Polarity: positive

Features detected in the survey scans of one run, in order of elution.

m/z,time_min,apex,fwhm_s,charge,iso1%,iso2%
565.124,4.79,5.1e0,4,-,-,-
115.963,4.79,7.1e0,4,-,-,-
626.253,4.80,2.0e1,4,-,-,-
112.021,4.80,1.1e1,6,-,-,-
102.098,4.80,9.1e0,5,-,-,-
141.961,4.81,3.8e1,10,-,-,-
182.980,4.81,8.4e0,4,-,-,-
110.020,4.82,1.4e1,5,-,-,-
158.004,4.83,1.4e1,7,-,-,-
126.964,4.83,7.1e0,5,-,-,-
111.986,4.84,1.2e1,5,-,-,-
577.108,4.85,2.7e1,9,-,-,-
158.000,4.85,1.3e1,4,-,-,-
626.106,4.85,5.1e0,4,-,-,-
448.051,4.85,1.0e1,6,-,-,-
828.104,4.86,1.3e1,4,-,-,-
678.031,4.87,2.2e1,3,-,-,-
112.960,4.87,1.5e1,3,-,-,-
1625.179,4.88,1.3e1,3,-,-,-
177.052,4.90,5.2e1,5,-,-,-
648.039,4.90,2.2e1,4,-,-,-
195.064,4.90,8.1e0,5,-,-,-
130.009,4.90,7.1e0,10,-,-,-
141.963,4.91,3.2e1,8,-,-,-
139.032,4.91,6.1e0,3,-,-,-
677.117,4.92,2.0e1,4,-,-,-
386.119,4.92,9.1e0,2,-,-,-
111.522,4.92,5.1e0,5,-,-,-
385.111,4.93,3.8e1,3,-,-,-
347.062,4.93,3.6e1,2,-,-,-
128.957,4.93,3.5e1,3,-,-,-
186.953,4.94,2.7e1,9,-,-,-
669.079,4.94,5.1e0,9,-,-,-
141.959,4.96,3.7e1,4,-,-,-
171.988,4.96,1.3e1,4,-,-,-
114.974,4.96,1.4e1,7,-,-,-
139.026,4.96,8.6e0,2,-,-,-
145.930,4.96,8.1e0,4,-,-,-
789.094,4.97,6.1e0,3,-,-,-
111.989,4.99,1.9e1,5,-,-,-
594.235,5.00,1.4e1,3,-,-,-
208.946,5.00,5.1e0,4,-,-,-
128.954,5.01,4.6e1,5,-,-,-
112.019,5.01,1.9e1,6,-,-,-
112.963,5.02,1.1e1,5,-,-,-
139.962,5.02,5.1e0,6,-,-,-
515.140,5.04,4.7e1,4,-,-,-
569.276,5.04,2.1e1,3,-,-,-
595.111,5.05,2.8e1,5,-,-,-
102.100,5.05,4.4e0,5,-,-,-
331.066,5.06,1.3e1,5,-,-,-
115.970,5.08,1.2e1,9,-,-,-
143.956,5.08,1.1e1,4,-,-,-
110.023,5.09,1.9e1,11,-,-,-
159.968,5.09,1.0e1,7,-,-,-
141.962,5.11,3.8e1,15,-,-,-
113.020,5.11,5.1e0,8,-,-,-
117.944,5.12,6.1e0,4,-,-,-
117.969,5.14,5.6e0,4,-,-,-
191.141,5.15,4.3e1,3,-,-,-
209.153,5.15,9.9e0,3,-,-,-
394.174,5.16,6.1e0,5,-,-,-
128.957,5.17,4.7e1,12,-,-,-
787.143,5.17,4.4e1,3,-,-,-
802.148,5.17,2.1e1,4,-,-,-
126.959,5.18,9.1e0,3,-,-,-
111.988,5.18,2.0e1,8,-,-,-
115.972,5.19,1.2e1,4,-,-,-
140.999,5.19,5.6e0,4,-,-,-
186.956,5.20,3.5e1,14,-,-,-
159.965,5.20,1.2e1,4,-,-,-
169.980,5.20,1.1e1,3,-,-,-
100.516,5.21,1.4e1,2,-,-,-
112.964,5.23,1.4e1,8,-,-,-
117.935,5.24,8.8e0,3,-,-,-
110.019,5.27,1.4e1,3,-,-,-
100.511,5.29,1.1e1,5,-,-,-
130.008,5.29,5.1e0,4,-,-,-
525.089,5.31,2.7e1,4,-,-,-
515.080,5.31,2.3e1,4,-,-,-
401.125,5.31,7.1e0,3,-,-,-
988.189,5.33,3.5e1,2,-,-,-
590.034,5.33,2.7e1,4,-,-,-
158.004,5.33,1.6e1,7,-,-,-
215.181,5.34,3.5e1,3,-,-,-
145.935,5.37,1.2e1,7,-,-,-
186.957,5.39,3.5e1,13,-,-,-
182.980,5.39,1.2e1,5,-,-,-
154.992,5.40,1.6e1,4,-,-,-
137.979,5.40,5.1e0,5,-,-,-
185.111,5.40,2.5e1,2,-,-,-
115.970,5.40,1.6e1,7,-,-,-
835.182,5.40,1.2e1,3,-,-,-
169.979,5.41,1.1e1,3,-,-,-
141.962,5.42,3.7e1,10,-,-,-
520.195,5.43,1.7e1,4,-,-,-
139.994,5.45,9.1e0,8,-,-,-
155.002,5.45,9.1e0,5,-,-,-
149.947,5.46,7.1e0,6,-,-,-
149.028,5.46,5.1e0,4,-,-,-
159.071,5.47,5.1e0,3,-,-,-
102.033,5.48,1.2e1,4,-,-,-
112.021,5.50,2.4e1,24,-,-,-
127.973,5.52,5.1e0,8,-,-,-
771.155,5.54,3.3e1,5,-,-,-
119.054,5.54,6.1e0,4,-,-,-
759.148,5.55,5.2e1,3,-,-,-
711.135,5.55,2.9e1,3,-,-,-
712.125,5.56,9.1e0,4,-,-,-
653.150,5.56,7.1e0,3,-,-,-
112.020,5.57,2.2e1,19,-,-,-
158.004,5.57,1.7e1,12,-,-,-
111.518,5.57,5.2e0,7,-,-,-
117.935,5.57,5.1e0,3,-,-,-
102.092,5.59,7.1e0,9,-,-,-
182.990,5.59,6.3e0,5,-,-,-
113.016,5.59,4.8e0,10,-,-,-
141.963,5.61,4.2e1,12,-,-,-
113.967,5.62,5.5e1,5,-,-,-
115.969,5.62,1.6e1,11,-,-,-
139.989,5.62,8.1e0,3,-,-,-
100.513,5.64,1.4e1,11,-,-,-
169.978,5.64,1.4e1,16,-,-,-
114.976,5.64,1.3e1,6,-,-,-
102.097,5.64,8.1e0,4,-,-,-
599.262,5.65,8.1e0,4,-,-,-
128.956,5.66,4.5e1,7,-,-,-
117.939,5.66,1.0e1,5,-,-,-
719.158,5.67,4.2e1,3,-,-,-
110.021,5.67,1.5e1,11,-,-,-
159.968,5.67,9.1e0,4,-,-,-
102.099,5.67,9.1e0,5,-,-,-
802.174,5.68,3.2e1,3,-,-,-
241.878,5.68,1.0e1,3,-,-,-
155.975,5.69,5.1e0,7,-,-,-
111.527,5.70,7.1e0,8,-,-,-
860.131,5.70,6.1e0,3,-,-,-
186.958,5.71,4.6e1,9,-,-,-
184.977,5.71,7.1e0,5,-,-,-
139.025,5.72,6.1e0,4,-,-,-
140.997,5.72,5.1e0,6,-,-,-
515.220,5.72,1.5e1,3,-,-,-
114.972,5.73,9.5e0,4,-,-,-
241.882,5.74,1.4e1,3,-,-,-
102.015,5.74,5.4e0,4,-,-,-
186.954,5.77,4.1e1,15,-,-,-
102.033,5.78,8.4e0,3,-,-,-
139.031,5.78,7.1e0,4,-,-,-
102.094,5.78,7.1e0,8,-,-,-
111.523,5.78,1.0e1,7,-,-,-
149.955,5.78,5.5e0,5,-,-,-
159.969,5.79,1.4e1,3,-,-,-
143.963,5.79,8.1e0,4,-,-,-
236.933,5.79,5.5e0,3,-,-,-
112.957,5.80,7.4e0,4,-,-,-
303.867,5.80,7.1e0,4,-,-,-
156.958,5.80,6.1e0,7,-,-,-
112.971,5.81,1.8e1,5,-,-,-
158.000,5.81,1.4e1,8,-,-,-
100.512,5.83,1.0e1,19,-,-,-
241.873,5.83,7.0e0,5,-,-,-
115.972,5.84,1.6e1,6,-,-,-
157.033,5.84,5.1e0,8,-,-,-
112.521,5.85,5.1e0,6,-,-,-
131.973,5.87,5.1e0,4,-,-,-
141.961,5.88,4.7e1,28,-,-,-
156.992,5.88,8.8e0,4,-,-,-
112.018,5.89,2.4e1,7,-,-,-
100.515,5.89,1.4e1,3,-,-,-
165.024,5.89,8.1e0,4,-,-,-
227.015,5.89,1.9e1,4,-,-,-
154.991,5.91,1.4e1,4,-,-,-
159.958,5.91,1.1e1,4,-,-,-
117.943,5.91,6.1e0,4,-,-,-
102.099,5.93,5.7e0,8,-,-,-
102.038,5.93,5.1e0,4,-,-,-
139.039,5.94,2.0e1,5,-,-,-
121.035,5.94,1.2e1,2,-,-,-
237.948,5.94,2.2e1,5,-,-,-
139.991,5.94,1.3e1,5,-,-,-
112.022,5.95,2.5e1,6,-,-,-
110.022,5.96,1.9e1,16,-,-,-
169.981,5.96,1.2e1,4,-,-,-
102.016,5.96,6.1e0,5,-,-,-
171.992,6.00,1.6e1,5,-,-,-
741.140,6.00,1.1e1,5,-,-,-
149.955,6.00,8.1e0,5,-,-,-
102.094,6.00,7.1e0,2,-,-,-
115.970,6.01,1.5e1,5,-,-,-
182.977,6.02,1.2e1,4,-,-,-
100.508,6.02,8.1e0,5,-,-,-
241.879,6.05,1.0e1,6,-,-,-
117.937,6.05,9.1e0,7,-,-,-
186.955,6.06,4.3e1,14,-,-,-
699.126,6.06,4.1e1,4,-,-,-
102.015,6.07,1.0e1,4,-,-,-
114.978,6.09,1.0e1,3,-,-,-
659.155,6.10,2.4e1,4,-,-,-
100.513,6.10,1.4e1,5,-,-,-
102.027,6.12,9.7e0,4,-,-,-
171.989,6.13,1.1e1,5,-,-,-
331.074,6.13,1.0e1,3,-,-,-
143.969,6.13,9.1e0,4,-,-,-
112.516,6.14,6.1e0,4,-,-,-
186.956,6.16,3.3e1,3,-,-,-
112.019,6.16,2.8e1,5,-,-,-
100.017,6.16,5.4e0,3,-,-,-
689.162,6.17,3.0e1,2,-,-,-
158.002,6.17,1.4e1,5,-,-,-
159.961,6.17,1.1e1,6,-,-,-
141.962,6.18,3.9e1,4,-,-,-
143.959,6.18,8.1e0,3,-,-,-
113.021,6.18,6.1e0,5,-,-,-
111.983,6.22,2.1e1,7,-,-,-
149.955,6.22,8.1e0,4,-,-,-
112.020,6.23,2.8e1,9,-,-,-
823.274,6.23,2.3e1,3,-,-,-
100.511,6.23,1.5e1,9,-,-,-
479.120,6.23,7.1e0,4,-,-,-
342.289,6.24,4.1e1,3,-,-,-
186.954,6.27,3.7e1,6,-,-,-
112.524,6.27,5.1e0,7,-,-,-
139.991,6.28,9.1e0,5,-,-,-
689.147,6.30,3.3e1,5,-,-,-
110.020,6.31,1.7e1,14,-,-,-
100.515,6.31,1.2e1,6,-,-,-
111.526,6.31,7.1e0,4,-,-,-
115.969,6.32,1.6e1,3,-,-,-
131.973,6.32,5.1e0,3,-,-,-
171.987,6.33,1.2e1,3,-,-,-
139.039,6.33,6.6e0,4,-,-,-
102.093,6.33,6.1e0,4,-,-,-
114.972,6.33,1.1e1,8,-,-,-
594.104,6.34,5.1e0,3,-,-,-
101.016,6.35,5.1e0,8,-,-,-
110.024,6.36,1.9e1,7,-,-,-
154.990,6.36,1.6e1,8,-,-,-
139.988,6.37,1.0e1,4,-,-,-
241.879,6.38,8.1e0,6,-,-,-
143.961,6.41,1.1e1,4,-,-,-
199.973,6.42,5.1e0,4,-,-,-
186.954,6.43,4.1e1,19,-,-,-
141.964,6.44,4.2e1,3,-,-,-
158.001,6.44,1.4e1,4,-,-,-
255.199,6.44,5.1e0,3,-,-,-
112.961,6.44,1.6e1,10,-,-,-
284.066,6.44,1.2e1,4,-,-,-
177.124,6.44,8.1e0,4,-,-,-
117.964,6.44,5.5e0,5,-,-,-
117.938,6.44,4.8e0,4,-,-,-
112.968,6.45,1.4e1,5,-,-,-
114.978,6.45,1.2e1,5,-,-,-
171.992,6.45,1.0e1,3,-,-,-
171.142,6.45,4.9e0,4,-,-,-
145.934,6.46,1.5e1,4,-,-,-
100.513,6.48,1.2e1,9,-,-,-
102.016,6.48,7.1e0,12,-,-,-
124.957,6.48,5.1e0,2,-,-,-
729.145,6.49,1.9e1,3,-,-,-
139.991,6.49,1.0e1,6,-,-,-
169.980,6.49,1.6e1,9,-,-,-
100.015,6.50,5.1e0,3,-,-,-
155.976,6.50,5.1e0,4,-,-,-
139.024,6.51,7.1e0,9,-,-,-
154.989,6.52,1.5e1,4,-,-,-
141.962,6.54,4.4e1,32,-,-,-
236.928,6.54,1.1e1,5,-,-,-
130.007,6.54,5.1e0,4,-,-,-
102.093,6.55,8.1e0,6,-,-,-
102.038,6.55,5.4e0,4,-,-,-
111.525,6.55,7.1e0,10,-,-,-
149.956,6.55,5.1e0,8,-,-,-
699.113,6.56,1.2e1,4,-,-,-
112.019,6.57,3.3e1,28,-,-,-
159.962,6.58,1.4e1,15,-,-,-
241.883,6.60,1.2e1,3,-,-,-
158.001,6.60,1.2e1,3,-,-,-
112.515,6.60,5.1e0,6,-,-,-
176.971,6.60,4.6e0,7,-,-,-
169.977,6.61,1.2e1,5,-,-,-
187.950,6.64,5.1e0,3,-,-,-
115.969,6.65,2.1e1,20,-,-,-
102.025,6.65,1.1e1,6,-,-,-
171.998,6.66,1.4e1,7,-,-,-
130.010,6.66,9.3e0,9,-,-,-
124.964,6.66,7.1e0,4,-,-,-
169.974,6.67,1.8e1,4,-,-,-
113.022,6.67,7.1e0,6,-,-,-
112.526,6.67,5.1e0,5,-,-,-
158.004,6.68,1.8e1,8,-,-,-
117.941,6.69,1.0e1,3,-,-,-
138.975,6.69,7.1e0,4,-,-,-
140.999,6.69,6.1e0,6,-,-,-
143.966,6.70,8.1e0,5,-,-,-
112.520,6.70,5.1e0,4,-,-,-
223.988,6.74,6.1e0,2,-,-,-
142.990,6.75,8.1e0,4,-,-,-
100.514,6.76,1.5e1,16,-,-,-
117.935,6.76,6.2e0,3,-,-,-
126.958,6.77,7.1e0,6,-,-,-
101.515,6.77,6.1e0,3,-,-,-
111.520,6.77,5.1e0,4,-,-,-
186.956,6.77,4.4e1,7,1,12,-
154.987,6.77,2.6e1,9,-,-,-
117.965,6.77,8.1e0,9,-,-,-
176.969,6.77,5.1e0,3,-,-,-
102.016,6.78,6.3e0,6,-,-,-
258.879,6.79,1.3e1,3,-,-,-
285.160,6.80,1.1e1,4,-,-,-
112.022,6.81,2.9e1,6,-,-,-
112.960,6.81,1.5e1,15,-,-,-
113.020,6.82,5.1e0,11,-,-,-
100.511,6.82,1.3e1,6,-,-,-
182.961,6.82,1.1e1,5,-,-,-
117.939,6.83,1.2e1,3,-,-,-
102.096,6.84,7.9e0,3,-,-,-
114.974,6.85,1.3e1,4,-,-,-
139.989,6.86,1.1e1,4,-,-,-
171.989,6.86,1.1e1,3,-,-,-
126.960,6.87,6.1e0,4,-,-,-
141.003,6.88,7.1e0,6,-,-,-
142.968,6.88,5.1e0,4,-,-,-
303.874,6.90,6.3e0,4,-,-,-
102.096,6.92,5.1e0,3,-,-,-
145.931,6.93,1.3e1,6,-,-,-
139.994,6.93,1.2e1,5,-,-,-
117.962,6.93,8.2e0,7,-,-,-
137.990,6.94,9.1e0,3,-,-,-
186.955,6.95,5.1e1,5,-,-,-
415.136,6.97,2.9e1,3,-,-,-
182.977,6.98,8.1e0,4,-,-,-
113.018,6.98,8.1e0,4,-,-,-
141.960,6.98,3.8e1,7,-,-,-
128.955,7.01,5.4e1,19,-,-,-
112.964,7.01,1.5e1,3,-,-,-
153.985,7.01,6.1e0,6,-,-,-
130.969,7.03,5.6e1,4,-,-,-
139.991,7.03,1.6e1,10,-,-,-
271.055,7.03,1.3e1,4,-,-,-
102.093,7.03,1.0e1,4,-,-,-
497.113,7.05,3.8e1,5,-,-,-
112.019,7.05,3.1e1,20,-,-,-
126.960,7.06,9.0e0,3,-,-,-
303.887,7.06,5.1e0,4,-,-,-
142.995,7.07,5.1e0,4,-,-,-
145.935,7.09,9.1e0,4,-,-,-
182.979,7.09,1.7e1,6,-,-,-
100.515,7.10,1.3e1,19,-,-,-
333.066,7.11,2.1e1,3,-,-,-
117.940,7.11,6.1e0,6,-,-,-
143.960,7.13,8.3e0,3,-,-,-
149.950,7.14,7.1e0,3,-,-,-
102.095,7.14,7.1e0,5,-,-,-
176.974,7.14,4.6e0,4,-,-,-
111.990,7.15,2.2e1,8,-,-,-
715.304,7.15,8.0e0,4,-,-,-
383.132,7.16,4.6e1,4,-,-,-
385.135,7.16,2.8e1,6,-,-,-
301.061,7.17,5.1e1,5,-,-,-
385.129,7.17,2.6e1,3,-,-,-
139.994,7.17,1.0e1,3,-,-,-
101.512,7.17,6.1e0,5,-,-,-
102.016,7.17,5.8e0,6,-,-,-
149.135,7.18,2.8e1,5,-,-,-
242.888,7.19,6.1e0,3,-,-,-
382.121,7.19,6.1e0,4,-,-,-
145.935,7.20,1.5e1,2,-,-,-
158.006,7.20,1.3e1,7,-,-,-
102.020,7.21,6.0e0,4,-,-,-
111.987,7.22,2.3e1,4,-,-,-
331.069,7.22,1.7e1,4,-,-,-
184.960,7.22,5.2e0,4,-,-,-
114.980,7.23,9.1e0,5,-,-,-
141.964,7.24,4.3e1,7,-,-,-
165.988,7.24,8.1e0,7,-,-,-
182.969,7.26,1.2e1,4,-,-,-
117.934,7.26,7.1e0,6,-,-,-
111.525,7.27,1.2e1,3,-,-,-
145.925,7.27,8.3e0,4,-,-,-
169.974,7.29,1.6e1,5,-,-,-
159.968,7.29,1.1e1,3,-,-,-
112.522,7.29,1.0e1,8,-,-,-
102.030,7.29,9.1e0,2,-,-,-
101.076,7.29,5.1e0,4,-,-,-
111.991,7.30,2.3e1,3,-,-,-
100.512,7.31,2.1e1,12,-,-,-
139.032,7.31,5.3e0,4,-,-,-
169.978,7.31,2.1e1,4,-,-,-
659.087,7.31,9.2e0,6,-,-,-
112.963,7.32,1.1e1,4,-,-,-
154.992,7.34,2.0e1,9,-,-,-
115.967,7.34,2.0e1,14,-,-,-
111.988,7.35,2.7e1,5,-,-,-
112.018,7.37,4.2e1,32,-,-,-
117.939,7.37,1.0e1,4,-,-,-
110.522,7.37,6.1e0,9,-,-,-
102.019,7.37,5.1e0,6,-,-,-
143.965,7.37,1.0e1,3,-,-,-
131.969,7.37,5.1e0,4,-,-,-
186.959,7.38,4.1e1,4,-,-,-
